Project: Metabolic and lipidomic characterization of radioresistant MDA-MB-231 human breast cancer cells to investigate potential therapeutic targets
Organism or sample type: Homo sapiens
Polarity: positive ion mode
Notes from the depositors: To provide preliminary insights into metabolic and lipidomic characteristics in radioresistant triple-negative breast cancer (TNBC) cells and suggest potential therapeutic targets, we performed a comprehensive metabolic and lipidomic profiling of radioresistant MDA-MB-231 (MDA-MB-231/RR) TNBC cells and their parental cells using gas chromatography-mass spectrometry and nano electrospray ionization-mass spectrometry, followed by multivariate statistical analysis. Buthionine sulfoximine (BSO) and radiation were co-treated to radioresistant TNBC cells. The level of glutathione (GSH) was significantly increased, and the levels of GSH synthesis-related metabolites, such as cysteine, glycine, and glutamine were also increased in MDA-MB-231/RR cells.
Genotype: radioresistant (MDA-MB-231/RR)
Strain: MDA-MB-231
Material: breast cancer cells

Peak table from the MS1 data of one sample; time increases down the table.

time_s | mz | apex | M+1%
43 | 809.2 | 2.4e4 | -
43 | 790.9 | 2.4e4 | -
43 | 960.6 | 2.3e4 | -
43 | 1168.1 | 2.2e4 | -
43 | 766.3 | 2.0e4 | -
43 | 759.9 | 3.5e4 | -
43 | 577.9 | 3.4e4 | -
43 | 810.4 | 2.4e4 | -
43 | 581.1 | 2.4e4 | -
43 | 817.6 | 3.4e4 | -
43 | 791.4 | 2.5e4 | -
43 | 484.9 | 2.0e4 | -
43 | 605.0 | 2.0e4 | -
43 | 830.6 | 2.8e4 | -
43 | 748.5 | 2.5e4 | -
43 | 1009.6 | 4.1e4 | -
43 | 1009.1 | 4.1e4 | -
43 | 532.4 | 3.5e4 | -
43 | 626.2 | 3.4e4 | -
43 | 777.0 | 2.8e4 | -
43 | 814.5 | 2.5e4 | -
43 | 792.4 | 2.5e4 | -
43 | 617.1 | 2.1e4 | -
43 | 616.9 | 2.1e4 | -
43 | 688.1 | 2.1e4 | -
44 | 703.3 | 2.8e4 | -
44 | 706.7 | 2.2e4 | -
44 | 812.6 | 2.2e4 | -
44 | 484.6 | 2.1e4 | -
44 | 587.2 | 2.0e4 | -
44 | 686.3 | 2.0e4 | -
44 | 508.6 | 2.7e4 | -
44 | 744.7 | 2.5e4 | -
44 | 897.4 | 2.4e4 | -
44 | 574.9 | 2.0e4 | -
44 | 576.7 | 3.7e4 | -
44 | 822.9 | 2.8e4 | -
44 | 814.3 | 2.1e4 | -
44 | 615.1 | 3.6e4 | -
44 | 836.1 | 2.2e4 | -
44 | 522.4 | 2.2e4 | -
44 | 598.7 | 2.1e4 | -
44 | 600.9 | 2.0e4 | -
44 | 532.1 | 4.1e4 | -
44 | 586.2 | 3.4e4 | -
44 | 828.5 | 2.4e4 | -
44 | 592.5 | 4.1e4 | -
44 | 721.3 | 3.7e4 | -
44 | 896.2 | 3.4e4 | -
44 | 733.6 | 2.8e4 | -
44 | 686.0 | 2.4e4 | -
44 | 641.1 | 2.2e4 | -
44 | 734.7 | 3.5e4 | 62
44 | 814.8 | 3.4e4 | -
44 | 746.5 | 3.3e4 | -
44 | 684.2 | 3.0e4 | -
44 | 704.6 | 2.7e4 | 51
44 | 831.0 | 2.2e4 | -
44 | 564.1 | 2.2e4 | -
44 | 640.8 | 2.1e4 | -
44 | 600.2 | 2.0e4 | -
44 | 677.2 | 2.0e4 | -
45 | 576.8 | 3.7e4 | -
45 | 775.0 | 2.9e4 | -
45 | 1039.1 | 2.4e4 | 62
45 | 792.8 | 2.3e4 | -
45 | 1014.7 | 2.1e4 | -
45 | 617.5 | 2.1e4 | -
45 | 833.9 | 3.7e4 | 69
45 | 774.8 | 3.2e4 | -
45 | 985.4 | 3.1e4 | 94
45 | 832.2 | 2.8e4 | -
45 | 831.5 | 2.6e4 | -
45 | 719.5 | 2.5e4 | -
45 | 822.5 | 2.4e4 | -
45 | 813.8 | 2.1e4 | -
45 | 758.3 | 4.2e4 | -
45 | 816.9 | 3.8e4 | -
45 | 732.3 | 3.6e4 | -
45 | 625.0 | 3.5e4 | -
45 | 1028.1 | 2.0e4 | -
45 | 563.2 | 4.0e4 | -
45 | 578.1 | 2.9e4 | -
45 | 1039.4 | 2.5e4 | -
45 | 823.9 | 2.4e4 | -
45 | 783.6 | 2.3e4 | -
45 | 687.2 | 3.4e4 | -
45 | 768.3 | 2.4e4 | -
45 | 638.7 | 2.2e4 | -
45 | 608.6 | 4.1e4 | -
45 | 626.5 | 2.7e4 | -
45 | 641.2 | 2.2e4 | -
45 | 734.1 | 2.2e4 | -
45 | 642.2 | 2.2e4 | -
45 | 791.1 | 2.0e4 | -
45 | 782.8 | 4.0e4 | -
45 | 687.2 | 2.5e4 | -
45 | 642.3 | 2.4e4 | -
45 | 645.1 | 2.1e4 | -
45 | 702.8 | 2.1e4 | -
45 | 563.2 | 3.9e4 | -
45 | 759.6 | 3.2e4 | -
45 | 759.4 | 3.0e4 | -
45 | 822.5 | 2.8e4 | -
45 | 1034.7 | 2.4e4 | -
45 | 616.9 | 2.3e4 | -
46 | 821.3 | 3.2e4 | -
46 | 744.5 | 2.1e4 | -
46 | 843.1 | 2.0e4 | 67
46 | 576.2 | 3.5e4 | -
46 | 1036.6 | 3.4e4 | 69
46 | 772.6 | 2.6e4 | -
46 | 685.9 | 2.4e4 | -
46 | 586.0 | 3.1e4 | -
46 | 532.4 | 2.8e4 | -
46 | 746.7 | 2.6e4 | -
46 | 591.1 | 2.4e4 | -
46 | 780.5 | 2.2e4 | -
46 | 792.4 | 2.2e4 | -
46 | 600.9 | 2.0e4 | -
46 | 1009.2 | 4.2e4 | -
46 | 799.9 | 3.6e4 | -
46 | 1009.9 | 3.1e4 | -
46 | 833.9 | 3.0e4 | -
46 | 1086.2 | 2.1e4 | -
46 | 1010.2 | 4.2e4 | -
46 | 833.3 | 3.2e4 | -
46 | 598.8 | 2.6e4 | -
46 | 719.1 | 2.2e4 | -
46 | 564.2 | 3.2e4 | -
46 | 734.5 | 3.0e4 | -
46 | 576.0 | 2.7e4 | -
46 | 768.7 | 2.5e4 | -
46 | 795.5 | 2.4e4 | -
46 | 806.1 | 2.2e4 | 75
46 | 718.7 | 2.2e4 | -
46 | 895.7 | 4.0e4 | -
46 | 613.0 | 3.4e4 | -
46 | 824.4 | 2.7e4 | -
46 | 1038.3 | 2.2e4 | -
46 | 783.9 | 2.1e4 | -
46 | 785.7 | 4.1e4 | -
46 | 817.1 | 4.0e4 | -
46 | 775.2 | 3.2e4 | -
46 | 607.0 | 2.8e4 | -
46 | 1056.7 | 2.2e4 | -
46 | 844.7 | 2.2e4 | -
46 | 1036.8 | 2.1e4 | 87
46 | 623.8 | 2.0e4 | -
47 | 758.9 | 4.0e4 | -
47 | 624.7 | 3.5e4 | -
47 | 762.5 | 3.4e4 | -
47 | 797.1 | 3.1e4 | -
47 | 782.6 | 2.8e4 | -
47 | 706.5 | 2.5e4 | 72
47 | 610.0 | 3.8e4 | -
47 | 828.4 | 3.7e4 | -
47 | 703.4 | 2.4e4 | -
47 | 613.6 | 2.0e4 | -
47 | 537.2 | 2.0e4 | -
47 | 823.2 | 3.2e4 | -
47 | 685.0 | 2.8e4 | -
47 | 508.7 | 2.7e4 | -
47 | 627.5 | 2.5e4 | -
47 | 722.4 | 2.1e4 | -
47 | 693.1 | 2.0e4 | -
47 | 550.6 | 2.0e4 | -
47 | 625.3 | 2.7e4 | -
47 | 686.9 | 2.5e4 | -
47 | 688.1 | 2.3e4 | -
47 | 533.3 | 2.1e4 | -
47 | 639.5 | 2.1e4 | -
47 | 670.4 | 2.0e4 | -
47 | 798.9 | 3.0e4 | -
47 | 1041.6 | 2.7e4 | -
47 | 896.5 | 2.4e4 | -
47 | 1169.3 | 2.2e4 | -
47 | 831.2 | 2.1e4 | -
47 | 615.2 | 3.0e4 | -
47 | 790.2 | 2.6e4 | -
47 | 1035.1 | 2.5e4 | -
47 | 590.3 | 2.0e4 | -
47 | 760.0 | 4.0e4 | -
47 | 703.6 | 3.0e4 | -
47 | 811.5 | 2.5e4 | -
47 | 791.5 | 2.4e4 | 79
47 | 1015.4 | 2.3e4 | -
47 | 562.6 | 2.3e4 | -
47 | 719.6 | 2.2e4 | -
47 | 593.5 | 2.9e4 | -
47 | 641.3 | 2.6e4 | -
47 | 608.0 | 2.6e4 | -
47 | 627.9 | 2.3e4 | -
48 | 777.3 | 3.3e4 | -
48 | 769.5 | 2.6e4 | 66
48 | 835.7 | 2.3e4 | -
48 | 616.0 | 2.2e4 | -
48 | 592.0 | 2.2e4 | -
48 | 671.1 | 2.2e4 | -
48 | 638.9 | 2.1e4 | -
